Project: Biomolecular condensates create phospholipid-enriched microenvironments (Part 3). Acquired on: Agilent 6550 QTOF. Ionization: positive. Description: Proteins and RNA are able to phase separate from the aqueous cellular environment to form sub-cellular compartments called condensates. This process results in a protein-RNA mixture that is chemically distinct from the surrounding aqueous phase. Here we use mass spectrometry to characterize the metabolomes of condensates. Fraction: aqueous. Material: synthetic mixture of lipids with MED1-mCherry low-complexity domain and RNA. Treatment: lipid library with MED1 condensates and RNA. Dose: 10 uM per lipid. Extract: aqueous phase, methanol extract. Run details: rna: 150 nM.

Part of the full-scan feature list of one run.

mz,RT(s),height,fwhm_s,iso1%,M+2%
132.065,167,5.5e4,10,-,-
293.100,168,1.7e7,12,13,2
160.061,168,1.4e5,11,-,-
159.078,168,6.4e4,10,-,-
277.192,169,6.3e5,15,19,-
176.092,169,1.4e5,9,-,-
307.115,169,1.0e5,11,-,-
321.130,169,1.0e5,11,-,-
930.191,169,7.5e4,61,38,-
371.076,169,6.6e4,10,-,-
61.039,169,6.1e4,9,-,-
192.087,170,9.9e5,11,8,-
187.072,170,8.7e4,9,-,-
158.082,170,7.6e4,10,-,-
212.150,171,9.8e4,8,-,-
174.077,172,1.7e6,9,8,-
195.124,172,1.4e6,8,9,2
310.202,172,4.3e5,18,-,-
217.106,172,8.2e4,7,-,-
237.113,173,4.6e5,9,-,-
294.206,173,2.5e5,14,-,-
251.238,173,8.0e4,9,-,-
209.118,173,6.1e4,11,-,-
294.179,174,3.2e5,10,-,-
310.213,177,4.2e5,25,-,-
293.172,178,2.1e6,292,-,-
294.189,178,3.3e5,27,-,-
294.215,178,2.5e5,41,-,-
262.140,178,1.2e5,13,-,-
278.201,178,1.2e5,57,-,-
221.128,178,9.6e4,27,-,-
209.129,179,6.3e4,25,-,-
307.120,182,9.3e4,59,-,-
277.198,183,6.1e5,59,-,-
139.061,184,2.6e5,16,8,-
121.051,184,1.5e5,16,-,-
259.141,186,8.8e4,19,-,-
158.093,187,2.0e5,17,-,-
239.157,198,3.1e6,17,10,2
256.183,198,8.1e5,17,12,3
245.121,198,9.0e4,15,-,-
261.139,200,1.6e5,17,-,-
294.180,213,2.3e5,13,-,-
159.078,217,9.4e4,228,-,-
131.083,217,7.1e4,209,-,-
187.073,219,1.2e5,297,-,-
189.088,220,2.8e5,290,-,-
227.176,227,1.8e5,24,16,-
300.203,231,4.2e6,19,13,2
283.176,231,2.9e6,19,13,2
305.158,231,2.2e5,18,14,-
294.178,250,2.2e5,13,-,-
294.209,256,1.5e5,20,-,-
293.101,258,1.7e7,296,-,-
295.105,258,3.7e5,295,-,-
160.062,260,1.6e5,293,-,-
327.202,274,8.1e5,21,16,3
344.229,275,4.6e6,21,15,2
349.184,275,9.4e4,21,-,-
265.140,294,5.6e4,19,-,-
172.097,300,1.6e5,20,-,-
294.209,313,1.4e5,6,-,-
388.256,321,2.1e6,17,17,3
371.228,321,1.3e5,17,20,-
292.114,330,8.3e4,67,-,-
294.209,352,1.2e5,6,-,-
350.059,355,4.8e5,22,13,18
432.282,357,1.2e6,15,20,4
194.103,373,7.6e4,12,-,-
321.130,375,1.8e5,14,14,-
210.080,385,1.9e5,8,-,-
294.209,385,1.3e5,11,-,-
268.133,385,8.4e4,9,-,-
502.171,385,7.2e4,8,-,-
476.308,389,8.0e5,12,22,4
453.344,399,2.4e5,11,26,-
294.210,410,1.3e5,4,-,-
143.082,415,6.4e4,285,-,-
294.103,419,2.3e6,294,-,-
520.334,419,4.6e5,12,24,5
921.243,430,1.1e5,18,35,-
317.057,431,7.4e4,18,-,-
134.081,436,1.4e5,12,-,-
294.206,443,1.3e5,11,-,-
564.360,445,2.9e5,11,27,6
235.093,453,3.5e5,36,10,-
371.076,454,8.3e4,203,-,-
294.178,464,1.6e5,113,-,-
427.390,464,2.5e5,11,27,-
608.386,470,1.8e5,12,30,7
194.103,473,4.7e6,10,7,1
399.359,473,3.3e5,10,24,4
132.102,476,8.4e4,9,-,-
127.073,481,7.9e4,11,-,-
371.328,484,9.8e5,9,22,4
190.072,488,1.2e5,15,10,-
176.056,489,2.0e5,15,8,-
132.102,489,9.0e4,9,-,-
652.412,495,1.3e5,14,29,8
343.297,496,2.6e6,10,19,3
240.233,496,1.2e5,10,19,-
343.112,499,9.8e4,16,-,-
315.081,501,1.3e6,64,11,2
734.570,508,2.0e5,12,44,11
514.214,508,8.2e4,9,25,12
315.264,511,1.3e5,10,19,-
178.071,511,1.1e5,16,9,-
180.087,514,1.1e6,12,7,1
225.149,514,2.8e5,128,-,-
696.438,518,9.3e4,14,35,9
325.201,519,2.3e5,127,-,-
294.205,519,1.8e5,123,-,-
118.086,519,8.5e4,13,9,-
208.155,520,1.7e5,14,-,-
251.237,521,9.5e4,129,-,-
223.206,522,6.7e4,137,-,-
311.186,523,3.3e5,87,19,-
306.130,527,6.2e4,34,-,-
622.446,528,1.1e6,11,35,7
264.083,528,6.9e5,12,10,2
234.085,528,8.3e4,12,-,-
700.422,528,7.1e4,11,40,13
286.065,528,6.4e4,13,-,-
226.075,532,1.0e5,9,9,6
284.128,532,9.1e4,10,16,6
134.044,534,2.5e5,13,5,-
88.039,534,7.1e4,13,-,-
132.066,539,6.0e4,63,-,-
740.464,541,6.0e4,16,37,9
355.012,542,2.7e5,10,13,58
359.008,542,1.1e5,10,12,6
289.115,544,8.8e4,9,12,-
231.061,544,6.0e4,9,10,-
321.130,550,2.4e6,74,13,2
349.018,551,6.1e5,12,15,42
697.028,551,6.2e4,11,39,78
352.232,555,1.3e5,81,-,-
335.233,557,9.1e4,68,22,-
164.092,558,7.6e5,8,7,2
351.229,558,6.1e5,90,-,-
59.060,558,5.5e5,69,3,-
531.489,558,9.4e4,12,36,-
383.254,559,2.4e5,63,23,5
519.488,559,9.2e4,11,37,8
369.241,560,2.1e5,54,23,-
368.255,560,2.0e5,59,-,-
517.473,561,1.1e5,11,39,-
343.111,561,1.0e5,21,16,-
367.094,561,7.8e4,12,-,-
503.458,562,1.8e5,10,34,-
290.269,563,2.0e5,9,22,-
510.321,565,1.5e6,10,25,4
568.373,565,7.1e4,8,-,-
291.130,565,5.4e4,12,-,-
329.097,568,1.1e6,21,12,2
307.116,571,2.0e7,20,16,3
261.109,571,7.9e4,17,-,-
385.091,572,1.3e5,15,20,-
174.076,572,1.1e5,17,-,-
365.168,575,9.8e5,28,15,3
203.103,575,1.5e5,24,-,-
201.087,575,8.3e4,20,-,-
263.088,577,4.9e5,12,11,-
249.109,577,4.5e5,14,12,-
360.363,581,1.6e5,10,26,-
416.228,582,6.1e4,12,23,-
127.050,583,6.2e4,9,-,-
293.099,584,1.7e6,9,11,2
315.081,584,1.5e5,9,12,-
59.059,586,4.1e5,43,-,-
351.228,586,4.1e5,42,21,-
383.254,586,1.9e5,42,23,-
369.241,586,1.8e5,41,23,-
368.255,586,1.7e5,43,-,-
423.431,586,9.7e4,10,30,-
122.096,586,6.2e4,103,-,-
332.332,587,3.5e5,10,26,3
266.212,587,5.8e4,32,22,-
205.082,588,8.0e4,19,-,-
478.322,589,8.7e4,11,40,-
395.400,591,1.2e5,11,28,-
314.096,592,2.8e5,15,-,-
292.115,592,9.7e6,10,-,-
350.167,592,1.9e5,10,21,-
430.389,592,1.3e5,10,26,-
293.115,594,1.2e6,6,16,-
304.300,594,1.9e5,10,24,-
189.087,594,7.4e4,12,-,-
217.082,596,6.0e5,11,10,-
636.143,596,7.2e4,8,-,-
402.358,598,1.4e5,10,28,-
345.037,598,6.2e4,8,-,-
368.425,598,6.0e4,13,29,-
219.174,599,8.1e4,12,22,-
400.378,599,6.1e4,11,30,-
309.094,601,1.5e5,11,12,-
230.248,601,6.6e4,11,16,-
367.094,604,8.0e4,20,-,-
372.347,605,6.3e4,11,25,-
279.207,606,1.3e6,11,16,2
242.284,606,1.3e5,11,17,-
274.274,607,1.0e5,11,18,-
312.363,610,9.6e4,10,23,-
339.208,610,6.7e4,9,27,-
496.340,611,2.6e5,10,26,4
335.120,611,2.0e5,11,21,-
354.984,613,1.7e5,10,15,17
295.203,613,1.5e5,13,18,-
335.233,615,2.2e5,27,21,-
284.332,616,1.5e5,9,21,-
277.192,619,6.0e6,9,16,-
353.224,619,1.2e5,10,28,-
275.176,619,6.3e4,12,-,-
130.159,620,1.0e6,8,9,-
316.073,622,5.9e4,7,-,-
607.159,623,5.7e5,8,37,21
921.221,623,5.4e4,7,61,50
369.384,624,1.9e5,12,26,-
256.300,624,8.6e4,11,-,-
899.249,624,5.5e4,9,50,-
234.109,626,5.9e4,9,-,-
138.091,628,8.6e4,7,-,-
173.092,628,5.9e4,21,-,-
235.180,629,2.0e5,7,18,-
299.107,629,7.4e4,8,-,-
210.134,630,1.5e6,5,9,2
228.269,630,1.3e5,6,-,-
187.108,630,1.2e5,5,-,-
338.183,630,1.1e5,6,29,-
225.073,630,7.1e4,6,-,-
125.107,630,6.4e4,7,-,-
316.213,631,1.9e5,6,18,-
366.164,631,1.8e5,6,14,-
239.176,631,1.2e5,5,17,-
226.192,631,1.0e5,6,16,-
352.227,631,7.9e4,8,-,-
122.082,632,1.3e6,8,5,8
60.055,632,2.0e5,8,-,-
118.086,632,1.8e5,9,-,-
302.197,632,1.3e5,9,17,-
143.118,632,9.5e4,6,-,-
762.334,632,6.2e4,6,-,-
352.149,633,6.2e5,8,13,2
192.160,633,6.2e5,6,11,-
219.135,633,9.3e4,6,-,-
258.116,634,9.4e4,6,-,-
365.167,635,1.9e5,9,-,-
682.185,636,6.7e4,7,-,-
315.081,637,8.8e5,10,11,2
351.152,637,7.7e5,11,-,-
202.181,638,1.5e6,7,12,-
623.137,639,6.0e5,11,23,6
331.045,639,3.1e5,11,11,-
915.227,639,2.3e5,11,33,10
953.174,639,6.1e4,8,-,-
192.175,644,6.5e4,9,-,-
247.093,647,7.1e4,23,-,-
293.102,652,2.4e7,26,21,3
294.171,652,2.9e5,13,-,-
160.061,653,3.7e5,20,-,-
132.066,653,1.4e5,20,-,-
235.094,659,3.4e6,6,8,-
331.045,659,1.4e5,7,-,-
237.110,660,9.4e4,6,-,-
276.217,661,9.6e4,10,-,-
187.072,667,1.3e6,10,8,-
249.108,669,1.8e5,10,12,-
570.360,669,6.1e4,16,61,-
118.086,670,3.0e5,34,6,-
352.154,673,5.6e4,129,-,-
177.087,675,1.7e5,10,-,-
384.773,675,9.6e4,11,51,-
294.192,675,8.0e4,9,-,-
384.215,678,9.1e4,11,21,-
243.184,682,1.2e5,11,30,-
485.359,682,8.0e4,10,29,-
592.374,682,7.4e4,16,65,-
158.154,684,8.0e4,35,-,-
351.152,685,3.5e5,132,-,-
614.386,697,7.6e4,16,68,-
243.184,703,8.9e4,12,30,-
428.216,706,8.7e4,10,19,-
370.164,707,4.2e6,10,14,2
448.140,707,2.0e5,10,21,7
191.103,707,1.2e5,10,-,-
636.400,711,6.9e4,16,63,-
59.059,722,2.9e5,176,-,-
365.167,722,2.7e5,142,-,-
351.228,722,2.4e5,180,22,-
148.097,722,1.3e5,11,-,-
368.255,722,7.3e4,148,-,-
658.413,722,6.0e4,18,65,-
189.087,724,1.6e5,297,10,-
177.088,724,1.1e6,9,6,1
205.118,733,8.5e4,10,-,-
369.240,743,1.7e5,172,-,-
129.066,756,5.4e5,19,6,-
383.254,756,1.3e5,181,-,-
314.136,785,6.1e4,11,-,-
224.128,786,3.2e5,27,-,-
194.117,798,6.9e4,17,-,-
106.086,824,1.0e5,13,-,-
398.075,840,1.3e5,24,-,-
399.072,842,5.0e5,24,20,19
321.130,851,1.2e6,321,-,-
322.133,871,1.5e5,326,-,-
292.114,877,1.2e5,320,-,-
258.111,888,1.2e6,11,9,-
336.088,888,1.2e5,11,13,-
385.091,902,6.1e4,200,-,-
307.115,919,1.5e7,214,13,-
309.119,942,3.1e5,203,11,-
174.076,952,7.1e4,201,-,-
118.123,953,8.9e4,22,-,-
315.081,990,3.5e6,44,10,2
351.152,990,7.5e4,38,-,-
365.167,995,1.4e5,38,-,-
329.097,997,5.9e6,48,11,2
314.096,998,1.1e5,44,-,-
343.112,1005,5.8e5,48,14,3
369.239,1012,3.1e5,55,21,-
367.094,1020,7.4e4,59,11,-
367.992,1050,7.1e4,43,-,-
346.010,1051,1.3e5,43,-,-
104.992,1072,4.7e5,81,-,-
381.026,1075,5.8e4,89,-,-
359.044,1077,1.2e5,119,13,-
186.996,1078,3.9e5,71,-,-
268.999,1079,3.2e5,59,-,-
337.062,1079,2.0e5,146,-,-
351.002,1081,6.0e4,52,-,-
64.015,1082,1.1e5,129,-,-
315.157,1091,1.1e5,130,-,-
299.162,1092,9.0e4,134,-,-
247.131,1102,1.3e5,131,-,-
351.078,1109,7.8e4,143,-,-
348.187,1109,5.6e4,145,21,-
347.183,1112,2.8e5,144,-,-
333.168,1125,2.8e5,62,19,-
344.115,1149,9.9e4,86,20,-
343.112,1153,6.9e5,93,-,-
331.101,1161,1.4e5,96,-,-
314.096,1163,1.1e5,94,-,-
329.097,1169,6.6e6,98,-,-
330.100,1176,7.3e5,98,-,-
316.083,1188,3.9e5,116,20,-
315.081,1193,3.9e6,112,-,-
293.098,1241,2.5e6,198,11,-
351.151,1280,2.8e5,152,-,-
365.167,1293,6.0e5,221,16,-
369.238,1376,8.8e5,396,22,-
313.982,1388,9.4e4,163,-,-
322.132,1412,1.7e5,333,-,-
292.113,1416,1.1e5,225,-,-
174.075,1416,5.8e4,294,-,-
308.117,1418,1.4e6,288,18,-
307.114,1421,1.2e7,298,-,-
321.129,1432,1.3e6,328,-,-
235.091,1448,1.1e5,158,-,-
161.092,1471,1.3e5,9,-,-
351.151,1490,7.0e4,89,-,-
316.081,1502,9.7e4,73,-,-
315.079,1507,8.5e5,72,-,-
247.129,1521,5.6e4,36,16,-
299.160,1521,6.5e4,43,-,-
283.201,1541,3.2e5,67,-,-
59.059,1542,1.2e6,301,2,-
351.227,1543,6.3e5,54,22,-
383.254,1543,6.1e5,341,22,4
335.232,1543,4.1e5,29,21,3
170.128,1544,1.2e6,8,9,1
265.177,1545,1.9e5,7,17,-
315.135,1545,1.0e5,20,18,-
363.156,1545,7.5e4,23,22,-
156.112,1545,7.1e4,5,12,-
111.091,1545,6.6e4,7,-,-
349.141,1545,6.4e4,25,18,-
331.130,1545,6.3e4,24,20,-
115.121,1545,6.3e4,5,-,-
102.126,1546,3.4e5,4,-,-
104.105,1546,2.9e5,4,-,-
331.053,1546,1.9e5,21,13,8
130.157,1546,9.5e4,5,10,-
74.094,1546,7.6e4,4,-,-
370.256,1547,2.4e5,7,27,5
338.231,1547,2.1e5,6,21,6
365.164,1547,2.1e5,5,16,-
322.236,1547,2.0e5,5,23,-
46.062,1547,1.6e5,5,-,-
270.203,1547,1.4e5,5,17,-
157.167,1547,1.2e5,8,-,-
359.084,1547,5.7e4,22,14,11
345.069,1548,4.4e5,15,14,9
356.242,1548,8.1e4,18,24,-
329.098,1554,1.3e6,47,12,3
278.185,1554,1.1e5,47,-,-
252.242,1554,7.4e4,47,-,-
165.092,1554,5.8e4,47,-,-
223.201,1556,3.8e5,25,-,-
161.091,1556,2.6e5,25,-,-
